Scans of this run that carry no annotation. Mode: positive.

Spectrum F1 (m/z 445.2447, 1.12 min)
strong (>30%): 445.246
medium (5-30%): 59.062 287.139 329.118 385.314 427.313
weak (<5%): 59.070 87.047 175.014 231.076 300.163 301.145 345.269 383.292 385.191 385.301

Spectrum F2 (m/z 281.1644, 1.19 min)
strong (>30%): 149.022 150.025 151.028
medium (5-30%): 121.028 206.089 207.091 263.237 281.166
weak (<5%): 57.071 57.078 58.075 67.055 81.071 109.101 122.032 133.100 245.228

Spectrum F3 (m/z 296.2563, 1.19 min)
strong (>30%): 149.022 296.257
medium (5-30%): 121.028 205.085 240.083 279.160 279.183 279.232
weak (<5%): 59.049 65.041 88.080 93.034 95.095 133.101 166.007 197.119

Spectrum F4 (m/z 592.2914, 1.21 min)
strong (>30%): 533.254 592.290
medium (5-30%): 104.107 476.246 532.258
weak (<5%): 86.098 105.110 146.981 147.118 147.985 162.946 236.979 293.174 311.180 386.283 408.260 409.276 413.176 417.169 429.177 447.184 473.191 489.231 516.297 516.309 532.294 532.370 533.283 562.314 574.452

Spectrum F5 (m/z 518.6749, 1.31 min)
strong (>30%): 184.073 313.272 455.187 456.202 459.239 474.191 483.375 501.401
medium (5-30%): 86.095 104.107 227.125 381.304 441.315 500.377

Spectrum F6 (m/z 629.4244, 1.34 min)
strong (>30%): 629.429
medium (5-30%): 86.097 558.351
weak (<5%): 56.051 71.074 104.107 104.114 198.089 307.024 351.246 537.172 542.321 543.324 544.332 547.736 558.300 569.249 569.302 571.342 571.362 594.478 599.290 599.788 611.317 612.480

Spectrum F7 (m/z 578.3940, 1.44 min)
strong (>30%): 520.339
medium (5-30%): 184.072 459.249 502.328 518.321 578.391
weak (<5%): 104.107 561.274

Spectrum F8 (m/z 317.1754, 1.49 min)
strong (>30%): 317.178
medium (5-30%): 256.962
weak (<5%): 97.971 98.979 110.974 124.989 153.023 159.115 167.032 181.051 198.957 209.084 213.131 254.195 256.879 261.121 274.977 282.214 295.190 313.217 315.166

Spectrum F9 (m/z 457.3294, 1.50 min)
strong (>30%): 439.351 439.371
medium (5-30%): 109.105

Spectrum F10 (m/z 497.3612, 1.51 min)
strong (>30%): 184.074 185.077
medium (5-30%): 125.000 479.336
weak (<5%): 86.097 104.107

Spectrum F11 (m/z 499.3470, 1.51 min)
strong (>30%): 499.348
medium (5-30%): 184.073 185.076 186.077 481.342
weak (<5%): 86.096 87.100 104.108 105.114 124.998 187.081 479.339 481.420

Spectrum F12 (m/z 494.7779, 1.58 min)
strong (>30%): 184.072 478.330
medium (5-30%): 104.108 192.962 374.944 375.178 431.193 434.370 458.377 459.382 477.392

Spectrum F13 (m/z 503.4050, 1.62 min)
strong (>30%): 444.279 503.411
medium (5-30%): 443.276 467.391 485.402
weak (<5%): 95.084 104.107 105.111 119.085 161.015 185.132 229.156 235.166 245.190 271.169 313.280 314.279 333.273 357.278 359.301 363.252 369.281 371.295 389.304 391.285 391.301 399.241 400.252 406.354 407.318 426.272 449.366 485.381 486.345 501.742 501.771

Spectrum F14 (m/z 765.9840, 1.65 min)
strong (>30%): 518.321
medium (5-30%): 459.249 519.324 765.986
weak (<5%): 104.106 460.251

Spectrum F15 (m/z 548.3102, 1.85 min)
strong (>30%): 184.072 548.313
medium (5-30%): 489.239
weak (<5%): 86.098 104.108 124.998 146.987 162.955 323.277 327.284 486.261 488.273 488.304 489.272 530.357 530.437 546.548

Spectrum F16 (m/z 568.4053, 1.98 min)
strong (>30%): 510.356
medium (5-30%): 104.107 184.072 492.345 509.264 568.409

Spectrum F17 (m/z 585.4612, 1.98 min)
strong (>30%): 585.460
medium (5-30%): 104.108 361.229 510.354
weak (<5%): 143.152 184.070 288.225 331.134 387.196 443.307 493.279 503.338 514.430 532.455 549.296 550.463 555.791 567.386 567.405 567.434 568.449 568.475

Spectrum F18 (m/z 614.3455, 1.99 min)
strong (>30%): 104.107 473.264 532.337 614.341
medium (5-30%): 105.110 415.255 451.219 554.317 597.458
weak (<5%): 133.086 177.110 511.230 579.484 612.503

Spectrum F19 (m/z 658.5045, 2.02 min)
strong (>30%): 658.509
medium (5-30%): 599.325 641.480
weak (<5%): 89.060 133.085 177.112 184.073 221.143 265.161 271.258 315.289 451.219 453.319 453.361 459.276 473.267 475.304 475.336 518.326 555.191 598.339 599.289 617.178

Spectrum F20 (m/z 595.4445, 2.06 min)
strong (>30%): 595.444
medium (5-30%): 86.098 524.375 541.464 559.473 560.479 577.484
weak (<5%): 71.072 111.117 184.073 185.081 185.118 219.140 245.224 279.230 333.271 389.375 405.370 435.339 449.368 451.222 510.355 523.457 535.285 535.306 542.469 578.481 593.525

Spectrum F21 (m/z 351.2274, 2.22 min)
strong (>30%): 351.226
medium (5-30%): 149.023 310.169 328.183
weak (<5%): 291.091 308.153 333.279

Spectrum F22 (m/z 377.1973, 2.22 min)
strong (>30%): 295.195 313.206 377.198
medium (5-30%): 331.217 336.222
weak (<5%): 256.964 294.250 317.184 354.230

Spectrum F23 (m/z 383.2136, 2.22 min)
strong (>30%): 301.139 301.211 383.215
medium (5-30%): 253.085
weak (<5%): 81.072 104.991 119.088 247.239 295.198 300.259 323.302 333.278 351.283 364.866 365.325

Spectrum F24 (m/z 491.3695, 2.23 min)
strong (>30%): 491.371
medium (5-30%): 239.161 435.230
weak (<5%): 149.136 211.130 211.145 247.168 267.040 267.196 275.198 305.244 323.105 371.218 379.167 403.358 413.344 431.255 431.350 455.358 456.360 473.355

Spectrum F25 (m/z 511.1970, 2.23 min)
strong (>30%): 184.074 455.138 493.351 511.201
medium (5-30%): 104.108 125.000 185.075 328.292 451.306
weak (<5%): 60.085 86.096 105.110 166.066 327.289

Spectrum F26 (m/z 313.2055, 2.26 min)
strong (>30%): 91.055 149.022 295.192
medium (5-30%): 121.026 205.085 313.203
weak (<5%): 57.072 65.041 217.195 239.070 271.226 295.227 299.254

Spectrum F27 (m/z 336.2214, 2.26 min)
strong (>30%): 295.194 313.205
medium (5-30%): 331.215
weak (<5%): 336.220

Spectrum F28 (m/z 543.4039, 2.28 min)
strong (>30%): 543.401
weak (<5%): 86.096 104.108 240.097 245.150 319.220 321.238 341.232 341.303 443.313 447.213 472.421 483.265 483.344 484.252 506.364 525.465 526.458 541.662

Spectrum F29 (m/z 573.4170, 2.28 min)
strong (>30%): 573.416
medium (5-30%): 453.184 471.191 513.328 555.437
weak (<5%): 277.221 279.233 283.252 285.227 289.149 368.324 387.324 401.335 439.358 513.247 513.305 514.295 537.436 541.391 543.355 546.337

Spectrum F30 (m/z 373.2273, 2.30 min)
strong (>30%): 245.225 264.242 283.263 284.266 295.196 356.283 373.225
medium (5-30%): 74.034 95.084 135.116 161.120 246.228 268.996 332.281 338.278 355.252
weak (<5%): 123.112

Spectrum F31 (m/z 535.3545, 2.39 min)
strong (>30%): 524.372 535.357
medium (5-30%): 104.108 184.074 307.110 341.303 363.172 447.288 475.299 487.279 490.317 506.361 508.323 525.372
weak (<5%): 86.097 105.111 166.065 240.102 251.047 300.970 330.033 356.202 365.216 370.371 409.180 419.235 431.247 443.243 475.348 476.261 491.320 505.821 507.356 509.298 517.434 526.353

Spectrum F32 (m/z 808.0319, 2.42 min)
strong (>30%): 546.354
medium (5-30%): 487.282 547.359 808.035
weak (<5%): 104.107 488.284

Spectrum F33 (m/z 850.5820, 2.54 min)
strong (>30%): 546.354 850.589
medium (5-30%): 337.021 393.086 465.236 469.114 487.280 525.179 568.337 581.242 659.290 660.289 667.454 791.446
weak (<5%): 104.108 147.115 184.073 239.043 413.050 520.271 524.373 547.353 632.274 637.295 661.286 661.306 747.468 820.379 832.582 847.840

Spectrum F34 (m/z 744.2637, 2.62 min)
strong (>30%): 659.287 744.266
medium (5-30%): 700.284
weak (<5%): 643.318 661.318 662.301

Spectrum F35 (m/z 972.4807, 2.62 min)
strong (>30%): 637.307 654.333
medium (5-30%): 581.244 638.311 655.336 972.484

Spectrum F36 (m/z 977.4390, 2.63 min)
strong (>30%): 659.288 977.439
medium (5-30%): 660.292
weak (<5%): 659.788

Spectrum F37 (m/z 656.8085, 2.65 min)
strong (>30%): 581.243 637.306 639.312 640.315
medium (5-30%): 525.180 527.186 582.246 583.249 584.252 638.309 654.332 656.810
weak (<5%): 337.025 393.087 526.184 528.189 648.295

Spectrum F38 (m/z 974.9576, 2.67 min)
strong (>30%): 637.306 659.288 974.957
medium (5-30%): 581.242 638.309 654.332 660.292
weak (<5%): 582.245 639.311 655.335 966.448

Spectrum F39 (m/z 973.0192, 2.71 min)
strong (>30%): 637.306 638.310
medium (5-30%): 581.243 582.247 639.312 654.332 655.336
weak (<5%): 525.181

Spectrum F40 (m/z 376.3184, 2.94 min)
strong (>30%): 376.319
medium (5-30%): 256.961 267.261 317.017 341.259 359.308
weak (<5%): 88.113 187.131 229.147 293.187 317.251 341.314 359.316

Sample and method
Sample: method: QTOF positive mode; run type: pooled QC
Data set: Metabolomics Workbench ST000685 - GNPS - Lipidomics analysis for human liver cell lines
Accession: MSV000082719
